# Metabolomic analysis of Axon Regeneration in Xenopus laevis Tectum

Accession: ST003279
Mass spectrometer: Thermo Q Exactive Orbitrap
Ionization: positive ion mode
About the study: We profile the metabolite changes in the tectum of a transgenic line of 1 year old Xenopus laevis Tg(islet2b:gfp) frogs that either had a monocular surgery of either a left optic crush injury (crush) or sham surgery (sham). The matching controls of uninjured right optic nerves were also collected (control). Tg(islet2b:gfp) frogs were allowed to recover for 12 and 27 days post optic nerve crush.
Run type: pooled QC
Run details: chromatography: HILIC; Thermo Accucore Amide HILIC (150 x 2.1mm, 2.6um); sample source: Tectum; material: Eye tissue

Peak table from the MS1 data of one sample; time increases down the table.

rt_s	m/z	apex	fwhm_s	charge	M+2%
54	581.365	1.5e5	4	1	-
54	140.068	1.5e5	4	-	-
54	160.133	1.5e5	4	-	-
54	273.167	1.5e5	4	-	-
54	444.331	1.5e5	4	-	-
54	685.391	1.5e5	4	1	-
54	366.320	1.5e5	4	-	-
54	356.315	1.5e5	4	-	-
54	366.291	1.5e5	4	-	-
54	497.235	1.5e5	4	-	-
54	527.273	1.5e5	4	-	-
54	459.307	1.5e5	4	-	-
54	164.040	1.5e5	4	-	-
54	95.061	1.4e5	4	-	-
54	489.318	1.4e5	4	-	-
54	137.046	1.4e5	4	-	-
54	452.321	1.4e5	4	1	-
54	121.974	1.4e5	4	-	-
54	519.328	1.4e5	4	-	-
54	100.112	1.4e5	4	-	-
54	483.247	1.3e5	4	-	-
54	719.352	1.3e5	4	-	-
54	371.276	1.3e5	4	-	-
54	517.370	1.3e5	4	-	-
54	188.164	1.3e5	6	-	-
54	518.310	1.3e5	4	1	-
54	449.347	1.3e5	4	1	-
54	129.139	1.3e5	4	-	-
54	503.354	1.2e5	4	-	-
54	533.344	1.2e5	4	-	-
54	429.372	1.2e5	4	-	-
54	352.305	1.2e5	4	-	-
54	571.299	1.2e5	4	-	-
54	591.386	1.2e5	4	-	-
54	305.167	1.2e5	4	-	-
54	174.149	1.1e5	6	-	-
54	268.211	1.1e5	4	-	-
54	277.082	1.1e5	4	-	-
54	114.066	1.1e5	4	-	-
54	337.145	1.1e5	4	-	-
54	368.351	1.1e5	4	-	-
54	212.149	1.1e5	4	-	-
54	271.274	1.1e5	4	-	-
54	91.055	1.1e5	4	-	-
54	475.302	1.1e5	4	-	-
54	445.292	1.0e5	4	-	-
54	481.261	1.0e5	4	-	-
54	457.276	1.0e5	4	-	-
54	615.326	1.0e5	4	1	-
54	195.122	1.0e5	4	-	-
54	127.123	1.0e5	4	-	-
54	625.391	1.0e5	4	-	-
54	330.315	1.0e5	4	-	-
54	368.424	1.0e5	4	-	-
54	150.127	9.9e4	4	-	-
54	338.260	9.9e4	4	-	-
54	370.367	9.9e4	4	-	-
54	499.221	9.8e4	4	-	-
54	221.074	9.8e4	4	-	-
54	285.289	9.6e4	4	-	-
54	374.341	9.6e4	4	-	-
54	621.439	9.5e4	4	-	-
54	324.150	9.4e4	4	-	-
54	228.232	9.4e4	4	-	-
54	415.210	9.3e4	4	-	-
54	563.354	9.3e4	4	-	-
54	172.979	9.1e4	4	-	-
54	742.449	9.0e4	4	-	-
54	698.534	9.0e4	4	1	-
54	465.260	8.9e4	4	-	-
54	158.154	8.9e4	4	-	-
54	258.279	8.9e4	4	-	-
54	721.505	8.8e4	4	-	-
54	729.417	8.7e4	4	-	-
54	136.112	8.7e4	6	-	-
54	575.411	8.6e4	4	-	-
54	156.042	8.6e4	4	-	-
54	245.110	8.5e4	4	-	-
54	431.276	8.5e4	4	-	-
54	561.396	8.4e4	4	-	-
54	251.185	8.4e4	4	-	-
54	505.313	8.3e4	4	-	-
54	577.370	8.3e4	4	-	-
54	385.292	8.2e4	4	-	-
54	611.373	8.2e4	4	-	-
54	546.398	8.1e4	4	-	-
54	301.075	8.1e4	6	-	-
54	444.307	8.1e4	4	-	-
54	122.096	7.9e4	6	-	-
54	283.126	7.9e4	4	-	-
54	541.261	7.9e4	4	-	-
54	496.419	7.8e4	4	-	-
54	302.284	7.8e4	4	-	-
54	452.393	7.7e4	4	-	-
54	763.378	7.7e4	4	-	-
54	165.138	7.7e4	4	-	-
54	272.294	7.6e4	4	-	-
54	206.078	7.6e4	5	-	-
54	659.352	7.6e4	4	-	-
54	489.338	7.5e4	4	-	-
54	136.062	7.5e4	4	-	-
54	540.446	7.5e4	4	-	-
54	297.105	7.4e4	4	-	-
54	371.091	7.4e4	4	-	-
54	270.315	7.4e4	4	-	-
54	500.299	7.3e4	4	-	-
54	252.143	7.3e4	4	-	-
54	308.027	7.2e4	4	-	-
54	339.152	7.2e4	4	-	-
54	527.310	7.2e4	4	-	-
54	612.367	7.2e4	4	-	-
54	285.327	7.1e4	4	-	-
54	263.121	7.0e4	4	-	-
54	357.260	7.0e4	4	-	-
54	405.260	6.8e4	4	-	-
54	240.967	6.8e4	4	-	-
54	281.110	6.7e4	4	-	-
54	367.104	6.6e4	4	-	-
54	809.482	6.5e4	5	1	-
54	228.195	6.5e4	4	-	-
54	603.321	6.5e4	4	-	-
54	703.378	6.5e4	4	-	-
54	155.154	6.5e4	5	-	-
54	526.357	6.4e4	4	-	-
54	312.362	6.3e4	4	-	-
54	408.367	6.2e4	4	-	-
54	350.326	6.2e4	4	-	-
54	439.221	6.1e4	6	-	-
54	158.964	6.1e4	5	-	-
54	165.048	6.0e4	4	-	-
54	120.081	6.0e4	5	-	-
54	570.420	6.0e4	5	-	-
54	752.514	5.9e4	4	-	-
54	206.076	5.8e4	4	-	-
54	621.396	5.8e4	6	-	-
54	239.148	5.8e4	4	-	-
54	590.424	5.8e4	4	-	-
54	434.266	5.7e4	4	-	-
54	169.133	5.7e4	3	-	-
54	387.086	5.7e4	4	-	-
54	415.281	5.7e4	5	-	-
54	71.082	5.7e4	4	-	-
54	524.315	5.7e4	4	-	-
54	547.380	5.6e4	13	-	-
54	101.108	5.6e4	4	-	-
54	138.122	5.6e4	5	-	-
54	466.409	5.5e4	4	-	-
54	265.079	5.5e4	4	-	-
54	525.287	5.4e4	4	-	-
54	130.159	5.4e4	4	-	-
54	166.086	5.4e4	4	-	-
54	614.446	5.2e4	6	-	-
54	533.365	5.2e4	5	-	-
54	669.417	5.1e4	4	-	-
54	773.443	5.1e4	6	-	-
54	529.270	5.1e4	4	-	-
58	88.112	4.8e5	7	-	-
58	105.110	4.7e5	7	-	-
58	87.100	1.7e5	7	-	-
61	95.061	1.7e5	6	-	-
62	586.451	9.6e4	14	-	-
64	327.072	1.5e5	14	1	-
69	279.093	6.7e5	4	-	-
69	300.325	6.1e5	4	1	-
69	430.242	5.5e5	14	1	-
69	220.090	3.5e5	4	1	-
69	342.336	3.4e5	4	1	-
69	282.315	3.4e5	4	1	26
69	118.123	3.4e5	4	-	-
69	179.063	3.1e5	4	-	-
69	144.982	2.6e5	4	-	-
69	134.079	2.4e5	4	-	-
69	155.144	1.7e5	4	-	-
69	228.268	1.6e5	4	-	-
69	118.086	1.5e5	4	-	-
69	173.107	1.4e5	4	-	-
69	116.107	1.4e5	4	-	-
69	132.102	1.4e5	4	-	-
69	204.059	1.4e5	4	-	-
69	153.138	1.4e5	4	-	-
69	119.118	1.4e5	4	-	-
69	365.156	1.3e5	4	-	-
69	141.138	1.3e5	4	-	-
69	409.182	1.3e5	4	-	-
69	146.980	1.2e5	4	-	-
69	231.127	1.1e5	5	-	-
69	90.977	8.4e4	4	-	-
69	164.040	8.3e4	4	-	-
69	221.074	8.0e4	10	-	-
69	270.279	8.0e4	4	-	-
69	547.278	7.6e4	10	-	-
69	340.320	7.2e4	4	-	-
69	356.315	7.1e4	4	-	-
69	296.294	7.1e4	4	-	-
69	368.351	6.7e4	4	-	-
69	449.286	6.5e4	4	-	-
69	251.185	6.4e4	4	-	-
69	543.247	6.3e4	4	-	-
69	160.133	6.2e4	4	-	-
69	193.181	5.9e4	5	-	-
69	220.079	5.4e4	4	-	-
69	306.306	5.3e4	4	-	-
69	371.276	5.3e4	5	-	-
69	104.993	5.2e4	5	-	-
69	169.160	5.2e4	6	-	-
74	458.144	5.7e4	9	-	-
78	88.112	4.4e5	8	1	-
84	207.075	1.7e5	5	-	-
84	709.513	5.4e4	7	-	-
86	277.104	6.9e5	4	1	-
86	393.285	6.8e5	4	1	-
86	239.148	5.7e5	4	-	-
86	123.055	5.7e5	4	-	-
86	195.122	5.7e5	4	1	-
86	206.082	4.5e5	5	-	-
86	220.090	4.2e5	5	-	-
86	155.144	3.3e5	4	-	-
86	203.175	3.1e5	5	-	-
86	273.166	2.7e5	4	-	-
86	144.982	2.7e5	4	-	-
86	233.078	2.5e5	4	-	-
86	179.063	2.4e5	4	-	-
86	153.138	2.4e5	4	-	-
86	132.102	2.3e5	4	-	-
86	553.312	2.3e5	4	-	-
86	597.338	2.0e5	5	-	-
86	631.299	2.0e5	4	-	-
86	119.118	1.9e5	4	-	-
86	283.174	1.8e5	4	-	-
86	284.322	1.8e5	4	-	-
86	641.364	1.7e5	6	1	-
86	493.312	1.6e5	4	1	-
86	509.286	1.5e5	4	-	-
86	173.107	1.5e5	4	-	-
86	399.249	1.4e5	5	1	-
86	343.339	1.4e5	5	-	-
86	398.240	1.4e5	4	-	-
86	543.247	1.3e5	4	-	-
86	449.286	1.3e5	4	-	-
86	231.127	1.3e5	4	-	-
86	219.094	1.3e5	4	-	-
86	537.338	1.3e5	4	-	-
86	146.980	1.2e5	4	-	-
86	283.318	1.2e5	4	-	-
86	719.351	1.2e5	4	-	-
86	527.273	1.2e5	4	-	-
86	137.046	1.2e5	4	-	-
86	453.166	1.1e5	4	-	-
86	443.333	1.1e5	4	-	-
86	487.359	1.1e5	4	-	-
86	173.078	1.1e5	4	-	-
86	127.123	1.0e5	4	-	-
86	479.358	1.0e5	4	-	-
86	483.247	1.0e5	4	-	-
86	87.092	1.0e5	4	-	-
86	477.342	1.0e5	4	-	-
86	150.127	1.0e5	4	-	-
86	581.364	9.7e4	4	-	-
86	415.302	9.6e4	4	-	-
86	204.059	9.5e4	4	-	-
86	459.328	9.1e4	4	-	-
86	625.390	8.8e4	4	-	-
86	429.317	8.1e4	5	-	-
86	302.284	8.0e4	4	-	-
86	473.343	7.7e4	4	-	-
86	188.164	7.3e4	4	-	-
86	437.192	7.3e4	6	-	-
86	342.101	6.9e4	6	-	-
86	633.296	6.5e4	5	-	-
86	445.312	6.3e4	4	-	-
86	589.270	6.1e4	6	-	-
86	531.385	6.1e4	6	-	-
86	459.307	5.9e4	7	-	-
86	229.271	5.8e4	5	-	-
86	220.079	5.7e4	4	-	-
86	350.325	5.5e4	4	-	-
86	444.307	5.2e4	4	-	-
89	373.261	5.8e4	3	-	-
92	393.285	7.9e5	5	1	-
92	263.088	7.2e5	5	1	-
92	353.144	6.9e5	7	-	-
92	346.310	6.8e5	4	1	-
92	144.982	6.6e5	3	-	-
92	111.092	6.5e5	4	-	-
92	116.107	5.9e5	3	-	-
92	240.180	5.7e5	4	1	-
92	421.316	5.4e5	4	1	-
92	488.357	5.4e5	6	1	-
92	326.378	5.1e5	4	1	-
92	103.095	5.0e5	4	-	-
92	522.318	4.8e5	6	1	-
92	90.977	4.5e5	3	-	-
92	314.305	4.5e5	4	1	-
92	251.185	4.1e5	3	-	-
92	119.118	3.7e5	3	-	-
92	553.313	3.7e5	4	1	-
92	444.331	3.7e5	6	1	-
92	173.107	3.4e5	3	-	-
92	631.300	3.4e5	4	1	33
92	597.339	3.4e5	4	1	-
92	69.045	3.3e5	5	-	-
92	641.365	3.2e5	4	1	-
92	312.289	3.2e5	4	-	-
92	587.274	3.2e5	4	1	31
92	296.294	3.1e5	4	-	-
92	130.159	3.0e5	4	-	-
92	482.404	3.0e5	6	-	-
92	146.980	2.9e5	3	-	-
92	242.284	2.9e5	4	-	-
92	285.290	2.7e5	4	-	-
92	366.291	2.7e5	5	-	-
92	140.068	2.7e5	3	-	-
92	258.279	2.6e5	4	-	-
92	129.139	2.6e5	3	-	-
92	509.287	2.6e5	4	-	-
92	675.326	2.5e5	4	1	-
92	493.312	2.5e5	4	-	-
92	368.352	2.4e5	4	-	-
92	398.241	2.4e5	3	-	-
92	97.076	2.4e5	4	-	-
92	160.133	2.4e5	3	-	-
92	438.378	2.3e5	6	-	-
92	270.315	2.2e5	5	-	-
92	127.123	2.2e5	3	-	-
92	91.055	2.2e5	3	-	-
92	537.339	2.1e5	4	-	-
92	114.066	2.0e5	5	-	-
92	368.424	2.0e5	4	-	-
92	543.248	2.0e5	4	-	-
92	301.075	2.0e5	3	-	-
92	196.206	2.0e5	7	-	-
92	399.250	1.8e5	4	-	-
92	114.128	1.8e5	5	-	-
92	719.352	1.8e5	4	-	-
92	158.154	1.7e5	4	-	-
92	374.341	1.7e5	4	-	-
92	410.347	1.7e5	6	-	-
92	449.286	1.7e5	6	-	-
92	614.482	1.7e5	10	-	-
92	174.149	1.7e5	4	-	-
92	228.232	1.6e5	3	-	-
92	440.357	1.6e5	6	-	-
92	327.201	1.6e5	4	-	-
92	581.365	1.6e5	4	-	-
92	483.248	1.5e5	4	-	-
92	302.284	1.5e5	3	-	-
92	122.097	1.5e5	3	-	-
92	101.108	1.4e5	6	-	-
92	571.299	1.4e5	5	-	-
92	370.367	1.4e5	5	-	-
92	729.417	1.4e5	4	-	-
92	330.315	1.4e5	6	-	-
92	591.386	1.4e5	5	-	-
92	453.166	1.4e5	4	-	-
92	547.360	1.3e5	5	-	-
92	443.334	1.3e5	4	-	-
92	477.343	1.3e5	7	-	-
92	434.266	1.3e5	6	-	-
92	763.378	1.3e5	4	-	-
92	465.261	1.2e5	6	-	-
92	625.391	1.2e5	4	-	-
92	81.988	1.2e5	5	-	-
92	773.444	1.1e5	5	-	-
92	396.331	1.1e5	5	-	-
92	499.221	1.1e5	7	-	-
92	117.102	1.1e5	3	-	-
92	155.154	1.1e5	5	-	-
92	213.138	1.1e5	5	-	-
92	144.138	1.1e5	3	-	-
92	429.318	1.1e5	3	-	-
92	487.360	1.0e5	6	-	-
92	615.326	1.0e5	5	-	-
92	164.040	1.0e5	3	-	-
92	71.082	1.0e5	6	-	-
92	169.133	1.0e5	5	-	-
92	519.328	9.9e4	6	-	-
92	141.102	9.9e4	3	-	-
92	473.344	9.8e4	5	-	-
92	414.215	9.7e4	7	-	-
92	186.185	9.4e4	3	-	-
92	459.328	9.3e4	4	-	-
92	415.302	9.1e4	4	-	-
92	401.287	8.8e4	6	-	-
92	577.370	8.7e4	6	-	-
92	243.155	8.4e4	3	-	-
92	669.417	8.2e4	7	-	-
92	533.344	8.0e4	10	-	-
92	182.103	7.9e4	7	-	-
92	545.245	7.8e4	6	-	-
92	659.352	7.6e4	6	-	-
92	540.424	7.4e4	6	-	-
92	89.060	7.3e4	5	-	-
92	254.159	6.9e4	6	-	-
92	428.248	6.7e4	5	-	-
92	197.094	6.5e4	5	-	-
92	91.054	6.2e4	13	-	-
92	245.110	6.0e4	7	-	-
92	635.411	5.9e4	14	-	-
92	807.404	5.8e4	12	-	-
92	546.399	5.7e4	13	-	-
